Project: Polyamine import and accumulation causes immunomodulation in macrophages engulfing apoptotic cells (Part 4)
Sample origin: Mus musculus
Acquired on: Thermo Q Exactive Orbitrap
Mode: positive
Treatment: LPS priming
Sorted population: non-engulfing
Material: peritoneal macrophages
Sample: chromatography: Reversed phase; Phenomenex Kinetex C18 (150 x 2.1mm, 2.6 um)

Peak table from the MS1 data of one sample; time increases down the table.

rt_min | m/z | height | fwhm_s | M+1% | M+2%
2.00 | 193.158 | 8.0e4 | 2 | - | -
2.00 | 229.179 | 7.9e4 | 3 | - | -
2.00 | 301.284 | 5.0e4 | 2 | - | -
2.00 | 175.148 | 4.9e4 | 2 | - | -
2.00 | 391.283 | 3.3e4 | 3 | - | -
2.00 | 250.177 | 2.1e5 | 3 | - | -
2.00 | 426.320 | 1.5e5 | 3 | 26 | -
2.00 | 373.273 | 1.5e5 | 2 | 26 | -
2.00 | 218.154 | 7.2e4 | 2 | - | -
2.00 | 355.262 | 5.0e4 | 2 | - | -
2.01 | 240.195 | 1.9e5 | 2 | 16 | -
2.01 | 285.253 | 6.4e4 | 2 | - | -
2.01 | 223.169 | 3.9e4 | 5 | - | -
2.01 | 191.164 | 2.8e4 | 2 | - | -
2.02 | 140.082 | 5.3e5 | 2 | - | -
2.02 | 223.063 | 2.4e5 | 2 | - | -
2.02 | 432.237 | 2.1e5 | 2 | 31 | -
2.02 | 404.206 | 7.0e4 | 2 | 25 | -
2.02 | 387.179 | 5.5e4 | 2 | - | -
2.02 | 224.062 | 3.2e4 | 2 | - | -
2.02 | 264.090 | 2.7e4 | 1 | - | -
2.02 | 225.060 | 2.7e4 | 2 | - | -
2.02 | 293.108 | 1.9e4 | 2 | - | -
2.02 | 279.093 | 3.5e5 | 2 | 18 | -
2.02 | 109.065 | 2.3e4 | 1 | - | -
2.02 | 352.182 | 2.0e4 | 2 | - | -
2.03 | 140.082 | 7.0e5 | 1 | - | -
2.03 | 450.320 | 9.0e4 | 3 | 23 | -
2.04 | 192.138 | 2.8e4 | 3 | - | -
2.05 | 100.064 | 5.6e5 | 2 | - | -
2.05 | 311.184 | 4.4e4 | 3 | - | -
2.06 | 209.153 | 9.7e4 | 3 | 11 | -
2.06 | 242.211 | 2.1e4 | 3 | - | -
2.07 | 387.192 | 2.2e5 | 3 | 20 | -
2.07 | 432.250 | 1.8e5 | 3 | 22 | -
2.07 | 404.219 | 1.3e5 | 3 | 19 | -
2.07 | 158.154 | 1.0e5 | 3 | 11 | -
2.07 | 254.211 | 2.5e4 | 3 | - | -
2.07 | 409.174 | 2.0e4 | 3 | - | -
2.08 | 100.063 | 1.3e6 | 2 | - | -
2.08 | 343.295 | 1.9e4 | 4 | - | -
2.08 | 85.040 | 8.5e5 | 4 | - | -
2.08 | 72.045 | 1.4e5 | 4 | - | -
2.08 | 249.206 | 4.1e4 | 3 | - | -
2.08 | 295.190 | 3.5e4 | 3 | - | -
2.08 | 252.232 | 2.7e4 | 3 | - | -
2.09 | 141.079 | 4.5e4 | 3 | - | -
2.10 | 81.045 | 1.3e6 | 3 | - | -
2.10 | 124.087 | 1.1e6 | 3 | - | -
2.10 | 117.066 | 6.9e5 | 4 | - | -
2.12 | 72.069 | 7.7e5 | 2 | - | -
2.12 | 68.050 | 2.1e5 | 2 | - | -
2.12 | 256.226 | 3.9e4 | 3 | - | -
2.13 | 85.068 | 3.0e4 | 3 | - | -
2.13 | 172.096 | 2.3e4 | 21 | - | -
2.13 | 268.226 | 2.0e4 | 2 | - | -
2.13 | 100.040 | 1.1e6 | 10 | - | -
2.13 | 71.061 | 1.0e6 | 1 | - | -
2.13 | 72.045 | 4.6e5 | 3 | - | -
2.13 | 278.247 | 8.9e4 | 3 | 14 | -
2.13 | 341.315 | 2.6e4 | 2 | - | -
2.13 | 86.037 | 1.9e4 | 4 | - | -
2.14 | 140.089 | 5.0e4 | 11 | 17 | -
2.14 | 113.067 | 4.0e4 | 5 | - | -
2.14 | 140.090 | 2.1e4 | 7 | - | -
2.14 | 227.200 | 3.0e4 | 3 | - | -
2.15 | 288.252 | 2.4e4 | 3 | - | -
2.15 | 132.055 | 1.9e4 | 7 | - | -
2.16 | 140.076 | 8.4e4 | 7 | - | -
2.16 | 123.067 | 2.8e4 | 4 | - | -
2.16 | 68.050 | 2.9e5 | 3 | - | -
2.16 | 294.242 | 2.4e4 | 5 | - | -
2.17 | 124.051 | 3.9e5 | 5 | - | -
2.17 | 238.129 | 1.7e5 | 19 | - | -
2.18 | 140.086 | 6.5e4 | 23 | - | -
2.18 | 631.392 | 2.0e4 | 1 | - | -
2.18 | 115.075 | 2.8e4 | 7 | - | -
2.18 | 609.378 | 2.5e4 | 2 | - | -
2.19 | 86.061 | 1.4e5 | 18 | - | -
2.19 | 118.069 | 5.9e4 | 11 | - | -
2.19 | 101.043 | 4.5e4 | 11 | - | -
2.19 | 587.365 | 3.6e4 | 2 | 51 | -
2.19 | 565.352 | 3.5e4 | 2 | 64 | -
2.20 | 521.326 | 2.2e4 | 2 | - | -
2.20 | 543.338 | 2.1e4 | 2 | - | -
2.20 | 354.284 | 2.0e4 | 3 | - | -
2.21 | 320.255 | 1.9e4 | 3 | - | -
2.21 | 118.065 | 1.9e4 | 3 | - | -
2.21 | 95.061 | 5.0e5 | 6 | - | -
2.21 | 74.061 | 4.8e5 | 8 | - | -
2.21 | 280.263 | 2.5e5 | 3 | 21 | -
2.21 | 82.053 | 1.1e5 | 7 | - | -
2.21 | 343.331 | 5.1e4 | 3 | - | -
2.21 | 86.037 | 4.8e4 | 6 | - | -
2.21 | 209.153 | 4.0e4 | 2 | - | -
2.21 | 581.404 | 3.8e4 | 2 | 69 | -
2.21 | 93.045 | 3.4e4 | 7 | - | -
2.21 | 73.049 | 2.7e4 | 12 | - | -
2.21 | 132.055 | 2.2e4 | 5 | - | -
2.23 | 537.378 | 5.4e4 | 2 | 68 | -
2.23 | 559.391 | 5.3e4 | 2 | 62 | -
2.23 | 515.365 | 8.4e4 | 3 | 52 | -
2.23 | 116.082 | 4.8e4 | 14 | - | -
2.23 | 219.195 | 4.3e4 | 2 | - | -
2.23 | 138.085 | 3.6e4 | 6 | - | -
2.23 | 211.082 | 3.5e4 | 11 | - | -
2.23 | 267.171 | 3.1e4 | 2 | - | -
2.23 | 168.125 | 2.0e4 | 7 | - | -
2.23 | 186.087 | 2.0e4 | 13 | - | -
2.24 | 117.066 | 1.4e6 | 12 | - | -
2.24 | 98.072 | 1.2e6 | 17 | 3 | 8
2.24 | 74.097 | 1.2e6 | 7 | - | -
2.24 | 72.045 | 9.9e5 | 8 | - | -
2.24 | 68.050 | 6.7e5 | 8 | - | -
2.24 | 97.076 | 5.8e5 | 9 | 6 | 7
2.24 | 84.058 | 5.2e5 | 5 | 5 | -
2.24 | 75.056 | 5.1e5 | 12 | - | -
2.24 | 159.076 | 4.5e5 | 17 | - | -
2.24 | 90.055 | 3.8e5 | 13 | - | -
2.24 | 131.081 | 3.8e5 | 16 | 5 | -
2.24 | 118.050 | 3.4e5 | 18 | - | -
2.24 | 84.056 | 3.2e5 | 18 | 8 | -
2.24 | 123.055 | 2.9e5 | 6 | 7 | -
2.24 | 139.074 | 2.2e5 | 10 | - | -
2.24 | 103.051 | 2.1e5 | 18 | - | -
2.24 | 84.045 | 2.0e5 | 20 | - | -
2.24 | 142.061 | 1.7e5 | 18 | - | -
2.24 | 141.066 | 1.7e5 | 16 | - | -
2.24 | 102.055 | 1.6e5 | 20 | - | -
2.24 | 100.051 | 1.2e5 | 17 | - | -
2.24 | 493.352 | 1.2e5 | 2 | 44 | -
2.24 | 471.339 | 1.1e5 | 2 | 39 | -
2.24 | 141.079 | 1.1e5 | 14 | - | -
2.24 | 73.040 | 1.1e5 | 6 | - | -
2.24 | 73.053 | 9.9e4 | 14 | - | -
2.24 | 115.087 | 9.3e4 | 18 | - | -
2.24 | 116.071 | 9.0e4 | 12 | - | -
2.24 | 198.087 | 7.5e4 | 4 | - | -
2.24 | 160.096 | 6.8e4 | 26 | - | -
2.24 | 158.092 | 6.5e4 | 13 | - | -
2.24 | 128.071 | 5.9e4 | 7 | - | -
2.24 | 146.081 | 5.2e4 | 18 | - | -
2.24 | 131.045 | 4.7e4 | 12 | - | -
2.24 | 145.061 | 4.4e4 | 7 | - | -
2.24 | 151.074 | 4.4e4 | 18 | - | -
2.24 | 89.071 | 4.3e4 | 6 | - | -
2.24 | 126.079 | 4.3e4 | 17 | - | -
2.24 | 96.064 | 4.2e4 | 13 | - | -
2.24 | 155.092 | 4.0e4 | 5 | - | -
2.24 | 134.045 | 3.9e4 | 5 | - | -
2.24 | 174.112 | 3.9e4 | 22 | - | -
2.24 | 107.071 | 3.7e4 | 9 | - | -
2.24 | 294.263 | 3.2e4 | 2 | - | -
2.24 | 66.035 | 3.0e4 | 5 | - | -
2.24 | 128.045 | 2.8e4 | 3 | - | -
2.24 | 193.072 | 2.8e4 | 15 | - | -
2.24 | 236.221 | 2.7e4 | 2 | - | -
2.24 | 167.101 | 2.3e4 | 7 | - | -
2.24 | 239.133 | 2.3e4 | 14 | - | -
2.24 | 235.168 | 2.1e4 | 2 | - | -
2.24 | 158.056 | 2.1e4 | 19 | - | -
2.24 | 277.236 | 2.0e4 | 2 | - | -
2.24 | 87.045 | 1.8e4 | 18 | - | -
2.24 | 122.071 | 1.1e6 | 20 | 6 | 1
2.24 | 74.048 | 2.6e5 | 16 | - | -
2.24 | 154.097 | 2.4e5 | 23 | 6 | -
2.24 | 156.077 | 2.3e5 | 20 | 7 | -
2.24 | 80.050 | 2.3e5 | 16 | - | -
2.24 | 296.258 | 1.2e5 | 3 | 24 | -
2.24 | 127.087 | 9.8e4 | 20 | - | -
2.24 | 160.074 | 9.1e4 | 12 | - | -
2.24 | 116.058 | 8.7e4 | 9 | - | -
2.24 | 97.064 | 8.5e4 | 15 | - | -
2.24 | 133.061 | 7.9e4 | 14 | - | -
2.24 | 449.326 | 7.6e4 | 2 | 40 | -
2.24 | 88.040 | 6.7e4 | 18 | - | -
2.24 | 130.086 | 6.1e4 | 21 | - | -
2.24 | 172.071 | 5.4e4 | 15 | - | -
2.24 | 111.079 | 4.7e4 | 13 | - | -
2.24 | 139.070 | 4.5e4 | 8 | - | -
2.24 | 341.315 | 4.4e4 | 3 | - | -
2.24 | 157.060 | 4.1e4 | 12 | - | -
2.24 | 163.075 | 4.0e4 | 2 | - | -
2.24 | 360.179 | 3.6e4 | 2 | - | -
2.24 | 388.210 | 3.4e4 | 2 | - | -
2.24 | 162.090 | 3.3e4 | 16 | - | -
2.24 | 121.076 | 3.1e4 | 3 | - | -
2.24 | 130.050 | 3.0e4 | 30 | - | -
2.24 | 343.153 | 2.8e4 | 2 | - | -
2.24 | 205.108 | 2.2e4 | 5 | - | -
2.24 | 100.027 | 2.2e4 | 5 | - | -
2.24 | 136.082 | 1.9e4 | 6 | - | -
2.24 | 116.046 | 1.9e4 | 15 | - | -
2.25 | 175.097 | 7.4e4 | 14 | - | -
2.26 | 147.066 | 3.8e4 | 16 | - | -
2.26 | 836.589 | 3.1e4 | 1 | - | -
2.26 | 188.093 | 2.6e4 | 5 | - | -
2.26 | 110.072 | 3.7e5 | 26 | - | -
2.26 | 444.307 | 2.1e5 | 2 | 24 | -
2.26 | 126.103 | 1.8e5 | 23 | 5 | -
